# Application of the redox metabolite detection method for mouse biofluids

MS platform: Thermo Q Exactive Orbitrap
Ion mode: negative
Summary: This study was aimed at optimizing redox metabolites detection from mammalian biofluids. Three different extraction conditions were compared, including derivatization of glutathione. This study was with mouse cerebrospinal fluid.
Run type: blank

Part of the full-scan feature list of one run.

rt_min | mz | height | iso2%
1.94 | 239.066 | 2.5e5 | -
1.94 | 339.210 | 2.3e5 | -
1.94 | 325.165 | 2.3e5 | -
1.94 | 223.115 | 2.1e5 | -
1.94 | 316.149 | 1.6e5 | -
1.94 | 304.175 | 1.4e5 | -
1.94 | 381.214 | 1.3e5 | -
1.94 | 297.162 | 1.3e5 | -
1.94 | 269.256 | 1.2e5 | -
1.94 | 244.126 | 1.1e5 | -
1.94 | 262.160 | 1.1e5 | -
1.94 | 276.132 | 1.1e5 | -
1.94 | 239.156 | 1.1e5 | -
1.94 | 227.099 | 1.0e5 | -
1.94 | 225.131 | 1.0e5 | -
1.94 | 344.160 | 9.7e4 | -
1.94 | 261.140 | 9.5e4 | -
1.94 | 394.976 | 9.2e4 | -
1.94 | 314.170 | 8.8e4 | -
1.94 | 371.077 | 8.4e4 | -
1.94 | 267.240 | 7.5e4 | -
1.94 | 272.890 | 7.2e4 | -
1.94 | 310.138 | 7.1e4 | -
1.94 | 321.116 | 6.7e4 | -
1.94 | 284.158 | 6.0e4 | -
1.94 | 342.144 | 6.0e4 | -
1.94 | 298.138 | 5.6e4 | -
1.94 | 269.110 | 5.5e4 | -
1.94 | 224.099 | 5.1e4 | -
1.94 | 225.192 | 4.8e4 | -
1.94 | 259.124 | 4.7e4 | -
1.94 | 404.220 | 4.7e4 | -
1.94 | 252.143 | 4.5e4 | -
1.94 | 280.244 | 4.5e4 | -
1.94 | 329.196 | 4.4e4 | -
1.94 | 222.083 | 4.2e4 | -
1.94 | 141.077 | 4.2e4 | -
1.94 | 342.181 | 4.2e4 | -
1.94 | 459.340 | 4.1e4 | -
1.94 | 327.181 | 3.9e4 | -
1.94 | 235.128 | 3.8e4 | -
1.94 | 271.126 | 3.7e4 | -
1.94 | 130.043 | 3.6e4 | -
1.94 | 322.111 | 3.6e4 | -
1.94 | 235.115 | 3.3e4 | -
1.94 | 349.176 | 3.2e4 | -
1.94 | 345.075 | 2.8e4 | -
1.97 | 237.115 | 2.3e5 | -
1.97 | 237.152 | 1.4e5 | -
1.97 | 166.045 | 8.3e4 | -
1.97 | 152.038 | 3.3e4 | -
1.97 | 159.105 | 3.3e4 | -
1.97 | 286.138 | 3.1e4 | -
1.99 | 238.111 | 3.8e5 | -
1.99 | 262.147 | 3.6e5 | -
1.99 | 143.073 | 2.0e5 | -
1.99 | 258.116 | 1.8e5 | -
1.99 | 223.111 | 1.6e5 | -
1.99 | 307.169 | 1.5e5 | -
1.99 | 330.174 | 1.4e5 | -
1.99 | 261.116 | 1.1e5 | -
1.99 | 386.187 | 1.0e5 | -
1.99 | 371.070 | 9.6e4 | -
1.99 | 328.159 | 8.7e4 | -
1.99 | 225.127 | 8.1e4 | -
1.99 | 313.082 | 7.7e4 | -
1.99 | 338.056 | 7.4e4 | -
1.99 | 275.132 | 7.0e4 | -
1.99 | 326.162 | 5.9e4 | -
1.99 | 221.132 | 5.4e4 | -
1.99 | 276.127 | 5.4e4 | -
1.99 | 381.207 | 4.6e4 | -
1.99 | 222.079 | 3.5e4 | -
1.99 | 119.052 | 3.2e4 | -
1.99 | 297.246 | 3.1e4 | -
2.02 | 283.267 | 3.3e5 | -
2.02 | 89.026 | 2.7e5 | -
2.02 | 223.031 | 1.7e5 | -
2.02 | 185.156 | 1.6e5 | -
2.02 | 325.160 | 1.5e5 | -
2.02 | 367.192 | 7.7e4 | -
2.02 | 118.060 | 7.5e4 | -
2.02 | 298.133 | 5.3e4 | -
2.02 | 234.161 | 5.1e4 | -
2.02 | 254.106 | 4.9e4 | -
2.02 | 284.154 | 4.4e4 | -
2.02 | 349.170 | 3.7e4 | -
2.02 | 126.094 | 3.2e4 | -
2.02 | 275.095 | 3.2e4 | -
2.02 | 327.175 | 3.2e4 | -
2.02 | 347.153 | 2.9e4 | -
2.04 | 240.140 | 3.9e4 | -
2.04 | 178.097 | 7.2e4 | -
2.04 | 170.030 | 5.3e4 | -
2.04 | 299.029 | 4.9e4 | -
2.04 | 239.114 | 4.7e4 | -
2.04 | 255.138 | 4.1e4 | -
2.04 | 197.157 | 4.1e4 | -
2.04 | 125.074 | 3.9e4 | -
2.04 | 196.064 | 3.7e4 | -
2.04 | 134.947 | 3.5e4 | -
2.04 | 305.174 | 3.1e4 | -
2.04 | 132.058 | 2.8e4 | -
2.04 | 224.030 | 2.8e4 | -
2.07 | 398.206 | 5.8e4 | -
2.07 | 242.223 | 4.5e4 | -
2.07 | 269.106 | 4.2e4 | -
2.07 | 201.116 | 3.9e4 | -
2.07 | 199.064 | 3.8e4 | -
2.07 | 227.132 | 3.1e4 | -
2.09 | 223.136 | 5.5e4 | -
2.09 | 208.100 | 4.6e4 | -
2.09 | 396.032 | 4.5e4 | -
2.09 | 200.095 | 4.1e4 | -
2.09 | 235.112 | 4.0e4 | -
2.09 | 207.116 | 3.8e4 | -
2.09 | 293.155 | 3.3e4 | -
2.09 | 239.095 | 3.2e4 | -
2.09 | 130.089 | 3.2e4 | -
2.09 | 168.069 | 2.8e4 | -
2.12 | 101.062 | 3.0e5 | -
2.12 | 175.078 | 1.4e5 | -
2.12 | 210.116 | 9.7e4 | -
2.12 | 183.104 | 8.5e4 | -
2.12 | 254.223 | 6.3e4 | -
2.12 | 224.085 | 5.8e4 | -
2.12 | 93.020 | 5.4e4 | -
2.12 | 266.154 | 4.7e4 | -
2.12 | 240.062 | 3.3e4 | -
2.12 | 220.120 | 3.2e4 | -
2.12 | 167.073 | 3.1e4 | -
2.12 | 154.016 | 2.8e4 | -
2.14 | 233.157 | 2.8e5 | -
2.14 | 115.042 | 2.4e5 | -
2.14 | 167.040 | 4.1e4 | -
2.14 | 221.121 | 3.4e4 | -
2.14 | 161.079 | 3.2e4 | -
2.14 | 335.059 | 2.8e4 | -
2.16 | 250.147 | 1.5e5 | -
2.16 | 314.164 | 7.3e4 | -
2.17 | 235.172 | 2.4e5 | -
2.17 | 135.032 | 1.9e5 | -
2.17 | 237.114 | 1.8e5 | -
2.17 | 219.116 | 1.5e5 | -
2.17 | 205.161 | 1.1e5 | -
2.17 | 163.063 | 8.9e4 | -
2.17 | 237.108 | 8.2e4 | -
2.17 | 328.020 | 6.6e4 | -
2.17 | 312.175 | 5.7e4 | -
2.17 | 243.090 | 5.7e4 | -
2.17 | 166.066 | 5.3e4 | -
2.17 | 111.046 | 4.6e4 | -
2.17 | 280.239 | 4.5e4 | -
2.17 | 390.208 | 4.3e4 | -
2.17 | 237.151 | 4.3e4 | -
2.17 | 298.049 | 4.2e4 | -
2.17 | 197.084 | 4.1e4 | -
2.17 | 100.042 | 3.6e4 | -
2.17 | 326.128 | 3.3e4 | -
2.17 | 180.105 | 3.1e4 | -
2.17 | 322.106 | 3.1e4 | -
2.17 | 224.114 | 3.0e4 | -
2.17 | 238.916 | 2.9e4 | -
2.19 | 475.262 | 2.1e5 | -
2.19 | 337.054 | 4.1e5 | -
2.19 | 152.074 | 3.5e5 | -
2.19 | 89.025 | 2.9e5 | -
2.19 | 168.084 | 1.4e5 | -
2.19 | 114.936 | 1.1e5 | -
2.19 | 166.042 | 8.2e4 | -
2.19 | 267.235 | 7.6e4 | -
2.19 | 196.100 | 7.6e4 | -
2.19 | 186.079 | 7.3e4 | -
2.19 | 194.084 | 6.4e4 | -
2.19 | 253.089 | 6.1e4 | -
2.19 | 312.149 | 5.1e4 | -
2.19 | 411.095 | 5.0e4 | -
2.19 | 225.188 | 5.0e4 | -
2.19 | 149.011 | 5.0e4 | -
2.19 | 271.122 | 3.9e4 | -
2.19 | 199.136 | 3.3e4 | -
2.19 | 282.138 | 3.1e4 | -
2.19 | 254.073 | 3.1e4 | -
2.19 | 86.026 | 3.0e4 | -
2.19 | 173.120 | 2.9e4 | -
2.22 | 124.946 | 2.4e5 | -
2.22 | 185.084 | 1.1e5 | -
2.22 | 284.270 | 7.2e4 | -
2.22 | 212.077 | 4.8e4 | -
2.22 | 181.089 | 4.6e4 | -
2.22 | 113.026 | 4.4e4 | -
2.22 | 122.969 | 4.3e4 | -
2.22 | 309.177 | 4.2e4 | -
2.22 | 239.204 | 4.1e4 | -
2.22 | 167.109 | 3.5e4 | -
2.22 | 299.102 | 3.0e4 | -
2.24 | 237.117 | 3.7e5 | -
2.24 | 129.094 | 3.2e5 | -
2.24 | 397.203 | 2.7e5 | -
2.24 | 100.987 | 2.1e5 | -
2.24 | 93.036 | 1.9e5 | -
2.24 | 304.170 | 1.4e5 | -
2.24 | 213.188 | 1.2e5 | -
2.24 | 269.251 | 1.2e5 | -
2.24 | 227.073 | 9.2e4 | -
2.24 | 237.111 | 8.3e4 | -
2.24 | 237.147 | 6.1e4 | -
2.24 | 252.138 | 5.5e4 | -
2.24 | 236.143 | 5.5e4 | -
2.24 | 88.049 | 5.5e4 | -
2.24 | 137.099 | 4.6e4 | -
2.24 | 139.078 | 4.4e4 | -
2.24 | 131.037 | 3.8e4 | -
2.24 | 152.037 | 3.6e4 | -
2.24 | 211.100 | 3.2e4 | -
2.24 | 378.150 | 3.0e4 | -
2.27 | 241.219 | 2.5e5 | -
2.27 | 129.057 | 2.0e5 | -
2.27 | 237.139 | 1.5e5 | -
2.27 | 154.052 | 4.1e4 | -
2.27 | 163.115 | 3.5e4 | -
2.27 | 238.158 | 3.4e4 | -
2.27 | 112.025 | 3.3e4 | -
2.27 | 120.549 | 3.3e4 | -
2.27 | 140.980 | 3.0e4 | -
2.27 | 229.074 | 2.9e4 | -
2.29 | 339.203 | 2.1e5 | -
2.29 | 459.332 | 4.7e4 | -
2.29 | 123.903 | 4.1e4 | -
2.29 | 183.141 | 3.7e4 | -
2.29 | 270.101 | 3.5e4 | -
2.29 | 108.046 | 3.1e4 | -
2.32 | 193.053 | 1.1e5 | -
2.32 | 237.114 | 1.0e5 | -
2.32 | 187.100 | 3.7e4 | -
2.32 | 172.995 | 3.3e4 | -
2.34 | 237.137 | 2.4e5 | -
2.34 | 297.050 | 2.2e5 | -
2.34 | 238.124 | 2.0e5 | -
2.34 | 154.095 | 1.3e5 | -
2.34 | 272.886 | 1.1e5 | -
2.34 | 228.207 | 8.6e4 | -
2.34 | 265.166 | 5.8e4 | -
2.34 | 111.010 | 5.8e4 | -
2.34 | 248.970 | 5.6e4 | -
2.34 | 311.165 | 4.6e4 | -
2.34 | 92.026 | 4.0e4 | -
2.34 | 283.259 | 2.8e4 | -
2.37 | 253.219 | 3.4e5 | -
2.37 | 101.062 | 2.7e5 | -
2.37 | 171.104 | 1.9e5 | -
2.37 | 93.035 | 1.8e5 | -
2.37 | 95.981 | 1.1e5 | -
2.37 | 220.149 | 1.1e5 | -
2.37 | 300.149 | 9.0e4 | -
2.37 | 227.095 | 8.9e4 | -
2.37 | 167.056 | 8.4e4 | -
2.37 | 251.168 | 6.0e4 | -
2.37 | 235.124 | 5.7e4 | -
2.37 | 225.010 | 4.0e4 | -
2.37 | 237.151 | 3.2e4 | -
2.37 | 311.300 | 2.8e4 | -
2.39 | 325.187 | 3.3e5 | -
2.39 | 311.171 | 3.0e5 | -
2.39 | 134.896 | 2.0e5 | -
2.39 | 128.998 | 1.7e5 | -
2.39 | 297.156 | 1.0e5 | -
2.39 | 394.971 | 5.9e4 | -
2.39 | 134.948 | 4.7e4 | -
2.39 | 185.047 | 4.1e4 | -
2.39 | 126.057 | 3.8e4 | -
2.39 | 240.090 | 3.6e4 | -
2.39 | 145.088 | 3.3e4 | -
2.39 | 237.103 | 3.2e4 | -
2.39 | 227.132 | 3.2e4 | -
2.39 | 81.046 | 3.0e4 | -
2.39 | 116.073 | 2.8e4 | -
2.39 | 138.945 | 2.8e4 | -
2.42 | 115.041 | 2.4e5 | -
2.42 | 100.987 | 2.1e5 | -
2.42 | 117.930 | 2.1e5 | -
2.42 | 76.971 | 1.7e5 | -
2.42 | 195.907 | 1.1e5 | -
2.42 | 179.990 | 6.4e4 | -
2.42 | 199.002 | 6.4e4 | -
2.42 | 185.120 | 6.0e4 | -
2.42 | 244.988 | 4.4e4 | -
2.42 | 278.142 | 3.6e4 | -
2.42 | 95.063 | 3.5e4 | -
2.42 | 299.046 | 3.4e4 | -
2.42 | 120.549 | 3.3e4 | -
2.42 | 165.094 | 3.2e4 | -
2.42 | 231.090 | 2.8e4 | -
2.44 | 326.191 | 7.4e4 | -
2.44 | 236.176 | 4.8e4 | -
2.44 | 305.215 | 4.0e4 | -
2.44 | 125.098 | 3.7e4 | -
2.44 | 130.088 | 3.4e4 | -
2.44 | 96.010 | 3.2e4 | -
2.47 | 109.943 | 3.6e4 | -
2.49 | 475.261 | 3.1e5 | -
2.49 | 171.068 | 3.1e5 | -
2.49 | 344.154 | 2.1e5 | -
2.49 | 238.124 | 1.7e5 | -
2.49 | 300.123 | 1.6e5 | -
2.49 | 448.217 | 1.3e5 | -
2.49 | 259.109 | 1.2e5 | -
2.49 | 199.100 | 1.0e5 | -
2.49 | 321.110 | 7.0e4 | -
2.49 | 199.063 | 5.2e4 | -
2.49 | 268.121 | 4.3e4 | -
2.49 | 383.186 | 4.3e4 | -
2.49 | 173.120 | 4.2e4 | -
2.49 | 211.136 | 4.1e4 | -
2.49 | 154.016 | 4.0e4 | -
2.49 | 318.159 | 4.0e4 | -
2.49 | 127.041 | 3.9e4 | -
2.49 | 426.173 | 3.9e4 | -
2.49 | 497.242 | 3.9e4 | -
2.49 | 273.103 | 3.6e4 | -
2.49 | 180.105 | 3.5e4 | -
2.49 | 345.069 | 3.3e4 | -
2.49 | 201.115 | 3.2e4 | -
2.49 | 124.042 | 2.9e4 | -
2.51 | 348.185 | 7.8e4 | -
2.51 | 286.132 | 3.3e4 | -
2.52 | 316.143 | 1.9e5 | -
2.52 | 226.111 | 1.9e5 | -
2.52 | 159.068 | 1.6e5 | -
2.52 | 394.969 | 1.4e5 | -
2.52 | 262.147 | 8.6e4 | -
2.52 | 224.095 | 8.1e4 | -
2.52 | 309.148 | 6.8e4 | -
2.52 | 213.079 | 5.6e4 | -
2.52 | 163.078 | 4.4e4 | -
2.52 | 277.111 | 4.4e4 | -
2.52 | 181.063 | 4.3e4 | -
2.52 | 161.078 | 3.5e4 | -
2.52 | 347.154 | 3.4e4 | -
2.52 | 307.169 | 3.4e4 | -
2.52 | 355.144 | 3.4e4 | -
2.52 | 221.184 | 3.1e4 | -
2.52 | 328.158 | 3.0e4 | -
2.52 | 275.131 | 3.0e4 | -
2.54 | 168.052 | 3.7e5 | -
2.54 | 265.150 | 2.4e5 | -
2.54 | 124.945 | 2.3e5 | -
2.54 | 233.105 | 1.7e5 | -
2.54 | 237.114 | 1.2e5 | -
2.54 | 166.065 | 1.2e5 | -
2.54 | 237.142 | 1.1e5 | -
2.54 | 237.146 | 7.8e4 | -
2.54 | 79.958 | 6.1e4 | -
2.54 | 198.079 | 6.0e4 | -
2.54 | 311.117 | 5.4e4 | -
2.54 | 288.021 | 5.4e4 | -
2.54 | 255.228 | 4.5e4 | -
2.54 | 196.063 | 4.2e4 | -
2.54 | 95.062 | 3.1e4 | -
2.54 | 178.056 | 2.9e4 | -
2.54 | 333.137 | 2.8e4 | -
2.54 | 408.174 | 2.8e4 | -
2.57 | 91.041 | 1.8e5 | -
2.57 | 196.986 | 1.1e5 | -
2.57 | 178.096 | 3.2e4 | -
2.57 | 421.165 | 3.1e4 | -
2.57 | 130.042 | 3.0e4 | -
2.59 | 143.917 | 3.2e5 | -
2.59 | 145.015 | 3.5e4 | -
2.59 | 188.940 | 3.3e4 | -
2.59 | 116.072 | 3.1e4 | -
2.62 | 158.084 | 3.6e4 | -
2.64 | 71.015 | 5.3e4 | -
2.64 | 212.095 | 3.7e4 | -
2.64 | 166.046 | 3.6e4 | -
2.64 | 234.108 | 3.1e4 | -
2.67 | 279.235 | 1.8e5 | -
2.67 | 134.949 | 3.6e4 | -
2.67 | 138.057 | 2.9e4 | -
2.69 | 316.893 | 5.9e4 | -
2.69 | 93.019 | 4.8e4 | -
2.69 | 159.104 | 3.5e4 | -
2.72 | 123.009 | 2.9e4 | -
2.72 | 125.073 | 2.9e4 | -
2.74 | 101.061 | 2.7e5 | -
2.74 | 131.036 | 4.5e4 | -
2.74 | 112.024 | 3.5e4 | -
2.74 | 378.148 | 3.2e4 | -
2.77 | 76.971 | 1.6e5 | -
2.77 | 92.023 | 7.7e4 | -
2.77 | 93.002 | 4.2e4 | -
2.77 | 130.096 | 3.0e4 | -
2.79 | 172.144 | 9.1e4 | -
2.79 | 166.047 | 4.9e4 | -
2.79 | 394.967 | 4.5e4 | -
2.79 | 167.039 | 3.3e4 | -
2.79 | 273.884 | 2.9e4 | -
2.87 | 166.062 | 6.3e4 | -
2.87 | 198.956 | 5.5e4 | -
2.87 | 163.114 | 3.5e4 | -
